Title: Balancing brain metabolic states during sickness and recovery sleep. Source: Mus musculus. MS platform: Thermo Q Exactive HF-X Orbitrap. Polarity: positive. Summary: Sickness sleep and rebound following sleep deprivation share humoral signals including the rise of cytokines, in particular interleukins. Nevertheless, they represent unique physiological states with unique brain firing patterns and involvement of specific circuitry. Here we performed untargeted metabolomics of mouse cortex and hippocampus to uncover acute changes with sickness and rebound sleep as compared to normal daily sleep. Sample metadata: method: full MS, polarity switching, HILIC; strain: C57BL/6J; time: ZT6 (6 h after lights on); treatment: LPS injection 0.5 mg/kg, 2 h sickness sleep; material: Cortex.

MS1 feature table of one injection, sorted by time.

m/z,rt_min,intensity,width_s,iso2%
378.0698,2.95,4.4e6,6,-
361.0435,2.95,4.3e6,6,-
310.1767,2.95,4.0e6,4,-
454.2913,2.95,2.1e6,6,-
228.1225,2.95,1.5e6,7,-
167.0924,2.95,8.0e5,11,-
246.1863,2.95,6.9e5,8,-
89.0788,2.95,6.9e5,35,-
213.1129,2.95,5.8e5,13,-
142.1222,2.95,5.6e5,7,-
72.0442,2.95,4.6e5,11,-
323.1688,2.97,5.6e6,6,-
402.2109,2.97,5.3e6,3,-
189.1228,2.97,5.3e6,3,-
146.1172,2.97,2.9e6,4,-
201.3464,2.97,2.7e6,4,-
203.0178,2.97,2.6e6,4,-
372.3094,2.97,2.6e6,4,-
85.0645,2.97,2.5e6,4,-
96.0441,2.97,2.4e6,4,-
119.0601,2.97,2.3e6,4,-
219.1335,2.97,2.2e6,6,-
302.1952,2.97,1.9e6,4,-
229.1540,2.97,1.8e6,4,-
483.0913,2.97,1.8e6,3,-
425.0147,2.97,1.8e6,4,-
184.1692,2.97,1.7e6,4,-
176.0372,2.97,1.2e6,8,-
170.1171,2.97,1.1e6,7,-
118.0648,2.97,1.0e6,7,-
85.0637,2.97,8.7e5,4,-
160.0963,2.97,7.5e5,7,-
95.0853,2.97,6.9e5,6,-
81.0697,2.97,6.8e5,6,-
172.0964,2.97,6.4e5,7,-
175.1072,2.97,5.8e5,7,-
298.0960,2.99,4.6e6,4,-
134.0267,2.99,4.0e6,7,-
164.0814,2.99,1.3e6,6,-
276.0892,2.99,1.2e6,3,-
